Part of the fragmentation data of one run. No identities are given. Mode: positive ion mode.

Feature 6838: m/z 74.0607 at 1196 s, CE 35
56.0503 ... 1 | 74.0608 ... 100

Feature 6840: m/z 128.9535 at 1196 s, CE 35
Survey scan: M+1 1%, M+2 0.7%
62.9826 ... 21 | 70.0381 ... 1 | 128.9536 ... 100

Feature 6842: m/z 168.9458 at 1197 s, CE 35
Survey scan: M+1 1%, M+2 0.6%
62.9826 ... 2 | 128.9536 ... 100

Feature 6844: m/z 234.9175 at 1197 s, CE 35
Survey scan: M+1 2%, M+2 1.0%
128.9536 ... 100

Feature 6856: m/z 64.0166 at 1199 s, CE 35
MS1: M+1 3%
51.1617 ... 100 | 54.3427 ... 98 | 54.4011 ... 86

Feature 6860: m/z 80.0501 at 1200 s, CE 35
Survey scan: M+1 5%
53.0395 ... 2 | 63.9985 ... 2 | 80.0501 ... 100

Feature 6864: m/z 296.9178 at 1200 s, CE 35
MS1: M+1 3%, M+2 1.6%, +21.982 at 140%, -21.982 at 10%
128.9536 ... 100 | 234.9176 ... 9 | 252.9271 ... 1

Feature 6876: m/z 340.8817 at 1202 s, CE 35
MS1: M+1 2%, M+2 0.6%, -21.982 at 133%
128.9536 ... 100 | 234.9175 ... 8 | 340.8815 ... 2

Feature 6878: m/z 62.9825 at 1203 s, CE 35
62.9826 ... 100

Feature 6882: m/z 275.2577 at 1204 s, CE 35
57.0708 ... 2 | 59.0500 ... 4 | 71.0863 ... 2 |
85.1019 ... 1 | 128.9536 ... 100 | 129.9570 ... 1 |
234.9177 ... 4

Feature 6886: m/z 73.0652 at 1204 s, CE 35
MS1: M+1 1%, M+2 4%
53.0031 ... 6 | 55.0188 ... 5 | 55.0551 ... 6 |
56.3202 ... 3 | 73.0655 ... 100

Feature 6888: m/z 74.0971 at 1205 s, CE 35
56.0504 ... 2 | 74.0971 ... 100

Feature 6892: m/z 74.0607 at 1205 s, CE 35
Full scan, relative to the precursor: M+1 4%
53.0030 ... 1 | 56.0504 ... 1 | 74.0608 ... 100

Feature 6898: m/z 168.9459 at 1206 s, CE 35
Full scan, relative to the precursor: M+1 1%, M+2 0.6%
62.9826 ... 2 | 128.9536 ... 100

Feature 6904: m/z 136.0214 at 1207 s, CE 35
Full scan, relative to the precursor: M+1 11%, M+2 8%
59.0499 ... 2 | 81.0705 ... 2 | 91.0547 ... 1 |
93.0702 ... 5 | 95.0861 ... 1 | 136.0215 ... 100

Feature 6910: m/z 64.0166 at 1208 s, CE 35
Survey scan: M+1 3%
52.7110 ... 100

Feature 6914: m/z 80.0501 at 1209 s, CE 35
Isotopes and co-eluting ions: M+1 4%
53.0395 ... 2 | 61.0114 ... 1 | 63.9985 ... 1 |
80.0501 ... 100

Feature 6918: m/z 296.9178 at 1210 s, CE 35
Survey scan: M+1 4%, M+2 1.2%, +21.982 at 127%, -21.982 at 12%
128.9536 ... 100 | 234.9175 ... 8

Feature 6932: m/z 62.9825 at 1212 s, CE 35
54.1520 ... 2 | 62.9826 ... 100

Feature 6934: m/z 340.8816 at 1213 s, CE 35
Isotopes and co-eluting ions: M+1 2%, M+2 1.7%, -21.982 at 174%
62.9827 ... 1 | 128.9536 ... 100 | 234.9176 ... 8 |
340.8825 ... 2

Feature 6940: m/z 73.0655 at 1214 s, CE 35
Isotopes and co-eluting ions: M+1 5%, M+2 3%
53.0031 ... 12 | 55.0551 ... 6 | 57.0344 ... 3 |
57.9356 ... 4 | 71.4851 ... 3 | 73.0655 ... 100

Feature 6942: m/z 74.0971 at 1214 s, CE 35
56.0503 ... 1 | 74.0972 ... 100

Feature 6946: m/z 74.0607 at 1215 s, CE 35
56.0504 ... 1 | 74.0608 ... 100

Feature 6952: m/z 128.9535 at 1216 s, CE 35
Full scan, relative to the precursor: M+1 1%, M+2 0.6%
62.9825 ... 22 | 101.6767 ... 1 | 128.9536 ... 100

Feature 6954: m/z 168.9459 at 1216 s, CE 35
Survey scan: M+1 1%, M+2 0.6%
62.9826 ... 1 | 128.9536 ... 100

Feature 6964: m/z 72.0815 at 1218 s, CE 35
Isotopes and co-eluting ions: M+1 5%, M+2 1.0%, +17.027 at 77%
55.0188 ... 1 | 55.0551 ... 1 | 59.9776 ... 1 |
60.0413 ... 1 | 72.0815 ... 100

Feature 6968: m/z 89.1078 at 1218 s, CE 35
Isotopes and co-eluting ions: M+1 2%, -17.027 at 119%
72.0451 ... 2 | 72.0815 ... 100 | 73.0848 ... 2

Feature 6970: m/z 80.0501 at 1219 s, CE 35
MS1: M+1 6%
53.0395 ... 2 | 63.9986 ... 1 | 80.0501 ... 100

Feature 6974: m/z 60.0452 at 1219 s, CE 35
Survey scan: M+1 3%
59.0613 ... 4 | 60.0453 ... 100 | 60.0817 ... 1

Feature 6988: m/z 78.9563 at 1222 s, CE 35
57.6236 ... 2 | 61.0116 ... 32 | 62.0193 ... 4 |
62.9907 ... 2 | 63.9986 ... 100 | 78.9563 ... 37

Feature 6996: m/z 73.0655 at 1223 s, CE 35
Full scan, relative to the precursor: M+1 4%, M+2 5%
53.0031 ... 6 | 55.0186 ... 4 | 55.0552 ... 6 |
62.1823 ... 3 | 73.0655 ... 100

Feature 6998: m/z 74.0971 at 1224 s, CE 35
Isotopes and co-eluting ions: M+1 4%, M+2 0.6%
56.0503 ... 1 | 74.0971 ... 100

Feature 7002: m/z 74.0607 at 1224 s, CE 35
73.0655 ... 4 | 74.0607 ... 100 | 74.0971 ... 94

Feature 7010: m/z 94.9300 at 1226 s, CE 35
57.9022 ... 1 | 67.0550 ... 2 | 68.0500 ... 4 |
94.9300 ... 100

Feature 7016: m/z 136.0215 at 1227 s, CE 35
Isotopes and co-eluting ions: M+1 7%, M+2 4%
59.0500 ... 3 | 81.0705 ... 2 | 91.0546 ... 1 |
93.0703 ... 4 | 95.0860 ... 1 | 136.0215 ... 100

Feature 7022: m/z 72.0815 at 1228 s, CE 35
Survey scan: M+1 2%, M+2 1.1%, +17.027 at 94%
53.0031 ... 1 | 55.0187 ... 3 | 55.0551 ... 1 |
72.0815 ... 100

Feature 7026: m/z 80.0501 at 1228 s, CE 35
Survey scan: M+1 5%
53.0395 ... 2 | 63.9985 ... 1 | 80.0501 ... 100

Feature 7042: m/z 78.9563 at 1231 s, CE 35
59.6138 ... 2 | 59.9790 ... 2 | 61.0115 ... 30 |
62.0194 ... 4 | 62.9907 ... 2 | 63.8504 ... 2 |
63.9986 ... 100 | 64.6275 ... 2 | 75.9307 ... 2 |
78.9564 ... 58

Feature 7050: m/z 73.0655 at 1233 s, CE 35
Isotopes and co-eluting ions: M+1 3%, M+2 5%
53.0031 ... 6 | 55.0188 ... 4 | 55.0552 ... 6 |
62.3740 ... 2 | 73.0655 ... 100

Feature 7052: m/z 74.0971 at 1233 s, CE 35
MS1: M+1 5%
56.0505 ... 1 | 74.0972 ... 100

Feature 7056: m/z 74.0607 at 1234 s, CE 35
56.0504 ... 1 | 74.0608 ... 100

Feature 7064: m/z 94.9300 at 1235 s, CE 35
53.6405 ... 1 | 57.8667 ... 1 | 63.2093 ... 1 |
64.7405 ... 1 | 71.8718 ... 1 | 80.2637 ... 2 |
94.9300 ... 100

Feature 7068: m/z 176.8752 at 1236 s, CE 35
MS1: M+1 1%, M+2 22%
112.0267 ... 1 | 176.8752 ... 100

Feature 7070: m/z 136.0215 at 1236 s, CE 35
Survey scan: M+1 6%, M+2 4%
59.0500 ... 3 | 81.0705 ... 2 | 91.0548 ... 1 |
93.0702 ... 4 | 95.0495 ... 1 | 95.0860 ... 1 |
136.0215 ... 100

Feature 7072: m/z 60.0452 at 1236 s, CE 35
59.0613 ... 3 | 60.0453 ... 100 | 60.0817 ... 1

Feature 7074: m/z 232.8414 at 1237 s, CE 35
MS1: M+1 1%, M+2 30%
57.0344 ... 3 | 176.8752 ... 100

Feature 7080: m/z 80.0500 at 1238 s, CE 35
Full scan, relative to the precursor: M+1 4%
53.0395 ... 1 | 61.0114 ... 1 | 63.9986 ... 2 |
80.0501 ... 100

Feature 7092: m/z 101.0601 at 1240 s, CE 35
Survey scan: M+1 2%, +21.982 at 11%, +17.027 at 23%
58.0659 ... 32 | 72.0815 ... 15 | 74.0608 ... 4 |
74.0971 ... 100 | 101.0601 ... 4

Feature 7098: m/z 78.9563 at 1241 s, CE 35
53.0394 ... 2 | 61.0115 ... 33 | 62.0193 ... 10 |
62.9907 ... 2 | 63.9986 ... 100 | 74.1522 ... 2 |
78.9563 ... 32

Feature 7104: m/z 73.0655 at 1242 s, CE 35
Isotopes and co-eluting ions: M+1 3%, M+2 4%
50.8373 ... 2 | 52.8657 ... 3 | 53.0031 ... 16 |
55.0551 ... 5 | 73.0655 ... 100

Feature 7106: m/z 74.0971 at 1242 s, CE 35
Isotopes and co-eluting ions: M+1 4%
56.0504 ... 1 | 74.0971 ... 100

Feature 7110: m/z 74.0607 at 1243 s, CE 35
56.0503 ... 1 | 74.0608 ... 100

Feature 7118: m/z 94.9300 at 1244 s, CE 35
61.0656 ... 1 | 67.0548 ... 1 | 81.0680 ... 1 |
94.9301 ... 100

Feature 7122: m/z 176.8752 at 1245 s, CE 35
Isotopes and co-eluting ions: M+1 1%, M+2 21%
149.0228 ... 1 | 176.8752 ... 100

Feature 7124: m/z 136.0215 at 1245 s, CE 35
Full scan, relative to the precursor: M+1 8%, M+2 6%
59.0500 ... 2 | 81.0704 ... 2 | 91.0546 ... 1 |
93.0704 ... 4 | 95.0860 ... 1 | 136.0215 ... 100

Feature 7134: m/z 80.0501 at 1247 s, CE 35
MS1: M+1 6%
53.0395 ... 2 | 61.0115 ... 1 | 63.9986 ... 1 |
80.0501 ... 100

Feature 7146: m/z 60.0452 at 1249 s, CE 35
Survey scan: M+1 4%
59.0612 ... 4 | 60.0453 ... 100 | 60.0815 ... 1

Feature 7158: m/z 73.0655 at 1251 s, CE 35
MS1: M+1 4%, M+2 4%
50.0173 ... 2 | 53.0030 ... 11 | 55.0188 ... 5 |
55.0550 ... 4 | 59.3944 ... 2 | 69.8140 ... 2 |
73.0655 ... 100

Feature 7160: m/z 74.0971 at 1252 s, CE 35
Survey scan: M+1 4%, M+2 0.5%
73.0655 ... 5 | 74.0607 ... 100 | 74.0971 ... 92

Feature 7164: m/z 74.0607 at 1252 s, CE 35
56.0504 ... 1 | 74.0608 ... 100

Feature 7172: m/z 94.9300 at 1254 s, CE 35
62.9608 ... 1 | 67.0550 ... 3 | 94.9300 ... 100

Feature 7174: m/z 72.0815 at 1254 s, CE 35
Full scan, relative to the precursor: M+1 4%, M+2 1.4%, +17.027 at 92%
53.0031 ... 1 | 55.0188 ... 3 | 55.0551 ... 1 |
72.0815 ... 100

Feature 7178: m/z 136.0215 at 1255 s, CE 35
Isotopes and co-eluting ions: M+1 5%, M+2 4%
59.0500 ... 3 | 81.0704 ... 2 | 91.0545 ... 2 |
93.0702 ... 4 | 95.0860 ... 1 | 136.0215 ... 100

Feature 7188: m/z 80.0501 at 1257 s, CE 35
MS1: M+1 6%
53.0395 ... 2 | 63.9985 ... 1 | 80.0501 ... 100

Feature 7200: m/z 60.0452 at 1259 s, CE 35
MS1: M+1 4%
59.0613 ... 4 | 60.0453 ... 100 | 60.0816 ... 1

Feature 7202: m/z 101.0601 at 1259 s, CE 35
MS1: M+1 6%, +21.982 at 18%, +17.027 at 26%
58.0659 ... 30 | 72.0815 ... 14 | 74.0607 ... 3 |
74.0971 ... 100 | 101.0601 ... 4

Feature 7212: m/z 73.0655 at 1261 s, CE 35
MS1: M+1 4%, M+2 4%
72.0813 ... 22 | 73.0656 ... 100

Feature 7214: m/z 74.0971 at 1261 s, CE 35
52.1083 ... 85 | 55.0759 ... 92 | 72.0109 ... 100

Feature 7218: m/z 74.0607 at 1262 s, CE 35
70.0420 ... 100

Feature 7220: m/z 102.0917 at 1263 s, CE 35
56.9953 ... 69 | 73.9888 ... 91 | 81.7043 ... 100

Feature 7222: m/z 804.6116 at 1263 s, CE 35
77.3599 ... 76 | 134.0943 ... 99 | 217.1369 ... 78 |
620.9311 ... 100

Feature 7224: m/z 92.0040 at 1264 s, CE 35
56.0574 ... 96 | 60.2971 ... 91 | 73.8593 ... 91 |
80.1367 ... 100 | 81.8329 ... 95 | 90.1700 ... 91

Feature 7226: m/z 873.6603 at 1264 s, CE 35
226.3076 ... 76 | 784.7755 ... 100

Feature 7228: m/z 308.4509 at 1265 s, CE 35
73.3001 ... 91 | 80.0545 ... 100 | 122.2107 ... 97 |
164.9083 ... 89 | 290.3785 ... 91

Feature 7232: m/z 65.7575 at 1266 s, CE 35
62.7084 ... 100 | 63.9761 ... 95

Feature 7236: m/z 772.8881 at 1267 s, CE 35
58.9142 ... 77 | 212.9586 ... 81 | 315.9266 ... 100 |
690.3831 ... 89

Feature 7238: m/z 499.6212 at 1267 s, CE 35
55.3957 ... 85 | 55.6629 ... 77 | 77.6571 ... 86 |
115.7766 ... 100 | 122.9351 ... 93 | 241.8662 ... 91 |
263.1576 ... 97

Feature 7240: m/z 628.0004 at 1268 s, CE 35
50.6090 ... 55 | 58.7964 ... 73 | 70.7852 ... 85 |
77.5777 ... 83 | 87.5120 ... 81 | 127.5389 ... 78 |
184.2091 ... 84 | 524.4045 ... 100 | 539.6079 ... 88

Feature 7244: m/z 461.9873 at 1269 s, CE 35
57.0859 ... 77 | 65.9915 ... 72 | 151.8745 ... 100 |
296.7911 ... 91

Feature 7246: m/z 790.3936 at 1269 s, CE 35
60.9387 ... 77 | 60.9423 ... 79 | 110.0764 ... 99 |
457.5125 ... 100

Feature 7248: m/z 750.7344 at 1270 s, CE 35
98.9727 ... 98 | 222.1986 ... 96 | 254.8648 ... 91 |
668.7131 ... 100

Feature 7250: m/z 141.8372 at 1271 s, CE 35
50.6414 ... 75 | 61.4112 ... 78 | 63.6540 ... 79 |
72.2902 ... 82 | 80.6308 ... 100 | 91.0586 ... 88 |
103.3033 ... 84 | 104.3200 ... 97 | 110.8287 ... 83

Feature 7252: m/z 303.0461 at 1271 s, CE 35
50.0314 ... 55 | 52.5842 ... 58 | 55.2344 ... 78 |
59.4488 ... 73 | 79.1544 ... 77 | 108.3332 ... 100 |
222.8340 ... 73

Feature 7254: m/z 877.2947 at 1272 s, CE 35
67.0265 ... 82 | 91.6732 ... 72 | 114.5363 ... 80 |
116.0658 ... 83 | 130.1138 ... 90 | 162.5301 ... 100 |
275.3693 ... 80

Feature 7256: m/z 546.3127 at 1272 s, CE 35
54.5062 ... 77 | 74.5560 ... 85 | 117.8728 ... 87 |
145.9932 ... 99 | 160.1427 ... 92 | 310.5626 ... 100

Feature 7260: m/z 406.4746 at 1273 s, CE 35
60.0557 ... 100 | 85.9288 ... 88 | 88.9632 ... 100 |
97.8717 ... 90

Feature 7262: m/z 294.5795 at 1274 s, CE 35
68.1865 ... 80 | 72.5557 ... 80 | 83.3127 ... 89 |
95.5295 ... 100 | 169.6397 ... 77 | 196.6899 ... 77 |
265.0913 ... 88

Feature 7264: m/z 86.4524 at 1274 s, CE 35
54.3672 ... 83 | 55.5691 ... 89 | 66.3019 ... 94 |
77.2665 ... 100

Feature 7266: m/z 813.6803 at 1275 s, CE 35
77.2577 ... 70 | 96.8767 ... 73 | 110.3781 ... 71 |
166.3807 ... 100 | 223.3794 ... 93 | 262.1006 ... 79

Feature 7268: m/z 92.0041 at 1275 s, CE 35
73.0089 ... 99 | 76.7201 ... 93 | 82.5903 ... 99 |
88.0659 ... 100

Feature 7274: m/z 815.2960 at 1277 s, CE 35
60.6249 ... 72 | 84.8638 ... 91 | 338.5888 ... 100

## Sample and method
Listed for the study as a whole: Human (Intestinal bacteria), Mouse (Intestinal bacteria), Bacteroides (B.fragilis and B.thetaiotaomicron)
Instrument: Thermo Q-Exactive HF
Preparation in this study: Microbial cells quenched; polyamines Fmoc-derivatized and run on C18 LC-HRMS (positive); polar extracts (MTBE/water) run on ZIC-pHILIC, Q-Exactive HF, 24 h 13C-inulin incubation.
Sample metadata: treatment: 13C-labelled inulin tracer; material: microbial cells; time: 24 h; method: HILIC-HRMS; sample source: Human feces
Title: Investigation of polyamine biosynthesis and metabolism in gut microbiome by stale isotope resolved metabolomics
